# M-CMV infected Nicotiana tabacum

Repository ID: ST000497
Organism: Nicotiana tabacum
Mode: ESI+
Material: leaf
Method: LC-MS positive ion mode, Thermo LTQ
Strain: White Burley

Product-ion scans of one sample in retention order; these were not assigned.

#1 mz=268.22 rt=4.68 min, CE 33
251.17  100, 252.12  95, 250.22  79, 249.19  64, 253.23  63, 264.24  43, 265.24  39, 240.29  27, 241.28  25, 226.18  21, 248.12  17, 227.28  14, 225.24  13, 172.18  12, 171.15  12, 254.25  10, 238.28  9, 239.24  9

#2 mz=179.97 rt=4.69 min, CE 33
133.00  100, 163.01  69, 134.04  51, 131.91  32, 162.23  16, 161.00  9, 134.96  7, 147.95  6, 151.04  5, 136.99  5, 147.03  4, 152.13  3

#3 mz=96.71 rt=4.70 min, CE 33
95.86  100, 96.85  51

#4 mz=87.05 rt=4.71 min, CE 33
86.88  100, 68.89  1

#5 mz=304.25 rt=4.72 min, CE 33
286.97  100, 199.07  20, 286.32  17, 285.29  6

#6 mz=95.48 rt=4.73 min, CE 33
95.88  100, 94.80  41

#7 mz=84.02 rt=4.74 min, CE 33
83.94  100, 82.97  5

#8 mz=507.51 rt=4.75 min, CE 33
327.35  100, 329.42  27, 489.52  18, 328.43  18, 460.35  17, 203.05  15, 461.42  14, 309.30  7, 330.39  5, 490.47  5

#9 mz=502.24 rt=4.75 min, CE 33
287.15  100, 269.46  30, 305.28  15, 449.19  11, 467.32  8, 431.55  6, 207.30  5, 229.12  5, 259.43  5, 221.20  4, 483.60  4, 383.03  4, 484.44  4, 485.49  4, 466.41  4, 413.49  3, 301.31  3, 470.50  3

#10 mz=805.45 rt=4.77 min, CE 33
773.46  100, 643.38  93, 611.40  70

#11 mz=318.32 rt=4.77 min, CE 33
256.22  100, 257.26  17, 300.31  11

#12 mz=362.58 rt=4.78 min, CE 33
300.42  100, 301.36  20, 256.28  12

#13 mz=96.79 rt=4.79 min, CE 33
95.90  100, 96.88  57

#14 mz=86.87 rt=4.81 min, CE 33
86.87  100, 68.90  1

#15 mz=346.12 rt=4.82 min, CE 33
212.88  100, 293.21  58, 275.26  54, 311.10  38, 195.24  15, 172.92  5

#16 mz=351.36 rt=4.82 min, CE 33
333.27  100, 281.24  62, 235.25  40, 334.27  15, 253.20  15, 315.29  5, 282.07  4, 236.21  3

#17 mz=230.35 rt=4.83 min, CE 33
212.34  100, 213.26  16

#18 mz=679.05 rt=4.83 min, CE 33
351.34  100, 633.59  39, 659.58  37, 661.58  30, 515.52  30, 514.66  27, 386.39  19, 315.27  18, 588.71  17, 563.49  15, 660.52  14, 517.75  14, 385.26  13, 516.36  13, 332.85  13, 596.52  11, 643.60  11, 350.46  11

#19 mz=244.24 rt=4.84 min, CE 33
226.23  100

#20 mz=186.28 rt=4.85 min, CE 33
70.85  100, 56.89  66, 85.03  65, 98.81  7, 167.11  6, 169.06  6, 113.03  5, 168.19  4, 71.99  4

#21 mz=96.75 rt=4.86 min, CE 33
95.87  100, 96.91  51

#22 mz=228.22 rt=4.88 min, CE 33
193.17  100, 211.09  67, 175.13  54, 210.23  46, 158.85  4, 151.11  4, 109.13  4, 96.97  4, 94.94  3

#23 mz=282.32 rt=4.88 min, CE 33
250.28  100, 251.26  10

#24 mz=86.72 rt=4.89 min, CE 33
86.93  100, 68.95  1

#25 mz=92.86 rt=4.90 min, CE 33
92.85  100, 60.84  33, 74.35  1

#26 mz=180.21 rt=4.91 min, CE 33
133.94  100, 132.94  78, 163.14  39, 135.05  19, 132.08  15, 162.08  10, 161.00  6, 151.17  3, 148.05  3

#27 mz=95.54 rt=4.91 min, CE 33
96.02  100, 94.98  43

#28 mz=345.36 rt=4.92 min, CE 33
327.37  100, 326.45  29, 328.35  17, 291.28  16, 309.22  15, 261.13  9, 211.06  9, 299.03  8, 303.36  8, 313.14  7, 256.35  7, 312.17  6, 298.28  5, 209.16  4, 336.11  4, 253.55  4, 212.40  4, 329.46  4

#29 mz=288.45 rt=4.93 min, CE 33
270.36  100, 269.31  92, 229.24  21, 271.42  17, 106.05  10, 227.19  8, 213.19  8, 87.98  7, 244.36  6, 102.01  6, 230.25  6, 226.29  6, 199.06  6, 203.13  6, 173.02  6, 243.25  6, 231.33  4, 245.25  4

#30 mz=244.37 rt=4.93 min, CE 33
226.30  100, 227.24  19

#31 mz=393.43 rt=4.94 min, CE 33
361.33  100, 362.33  21

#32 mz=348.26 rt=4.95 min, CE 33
212.99  100, 295.29  18, 195.08  15, 313.08  10, 173.05  3

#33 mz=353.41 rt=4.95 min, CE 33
335.39  100, 235.14  33, 325.34  18, 336.45  16, 253.29  12, 326.34  9, 317.35  7, 236.26  6

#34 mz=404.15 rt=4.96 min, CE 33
387.13  100

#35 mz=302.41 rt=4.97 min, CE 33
284.37  100, 285.30  19, 106.00  9, 102.07  6, 258.28  6, 88.01  3

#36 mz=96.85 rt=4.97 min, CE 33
96.95  100, 79.09  1

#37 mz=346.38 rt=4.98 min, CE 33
284.38  100, 285.47  19, 328.49  11

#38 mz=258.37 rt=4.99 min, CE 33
240.26  100, 241.38  21

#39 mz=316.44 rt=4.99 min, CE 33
298.39  100, 105.99  85, 280.28  29, 299.48  20, 281.31  7, 106.99  4

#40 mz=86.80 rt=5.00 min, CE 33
86.87  100, 69.02  1

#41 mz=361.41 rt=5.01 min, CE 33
298.44  100, 219.19  98, 343.39  88, 342.61  26, 299.49  22, 344.41  20, 220.25  12, 325.34  3, 283.26  3

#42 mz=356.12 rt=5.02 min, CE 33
197.17  100, 338.14  62, 337.49  23, 303.22  22, 195.06  15, 321.50  14, 336.50  10, 320.83  10, 161.04  6, 325.44  5, 339.02  4, 221.15  4, 285.29  4, 179.09  4

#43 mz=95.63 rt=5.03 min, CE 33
95.88  100, 94.99  49

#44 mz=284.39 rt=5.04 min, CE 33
84.98  100, 267.19  69, 265.29  64, 252.07  63, 217.12  42, 237.00  36, 227.28  26, 266.26  26, 185.16  23, 122.72  23, 241.13  23, 250.96  23, 253.30  23, 247.17  21, 223.09  19, 206.50  19, 214.32  16, 144.31  13

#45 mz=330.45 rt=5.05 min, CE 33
312.43  100, 313.46  23, 286.41  6, 105.84  5, 101.93  3

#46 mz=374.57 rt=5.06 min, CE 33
312.46  100, 313.39  21, 356.51  11, 357.49  3

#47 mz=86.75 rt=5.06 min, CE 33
86.86  100, 68.92  1, 57.94  1, 70.07  1

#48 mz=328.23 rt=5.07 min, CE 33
293.12  100, 275.37  95, 310.39  30, 282.36  9, 257.14  6, 311.39  5

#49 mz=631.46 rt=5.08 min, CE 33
469.45  100, 470.43  19, 381.37  4

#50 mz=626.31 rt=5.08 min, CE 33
429.04  100, 341.06  14, 428.20  8, 239.00  5, 464.22  5, 253.23  3, 340.38  3

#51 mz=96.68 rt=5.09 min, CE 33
95.92  100, 96.99  35

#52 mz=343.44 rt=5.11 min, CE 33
325.21  100, 326.23  25, 189.00  24, 221.28  15, 220.17  15, 284.35  14, 307.37  7, 259.29  6, 275.12  6, 311.18  5, 245.12  5, 134.12  5, 283.55  4, 287.31  4, 135.09  3, 282.56  3

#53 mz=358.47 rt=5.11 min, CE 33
340.52  100, 341.52  26, 296.47  7, 314.43  5, 313.34  4, 190.15  3, 106.03  3

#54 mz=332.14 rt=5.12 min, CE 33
315.00  100, 149.08  13

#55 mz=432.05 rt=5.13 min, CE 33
415.19  100

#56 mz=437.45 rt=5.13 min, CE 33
303.29  100, 304.26  11, 407.28  8, 419.43  5, 418.83  5, 377.34  4

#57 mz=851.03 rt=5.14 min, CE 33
437.32  100

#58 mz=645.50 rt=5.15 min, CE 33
483.41  100, 484.49  20, 395.41  4

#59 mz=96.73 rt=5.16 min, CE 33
95.92  100, 96.82  28

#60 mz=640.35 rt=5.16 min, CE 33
442.99  100, 340.87  11, 354.96  8, 253.07  7, 478.19  5
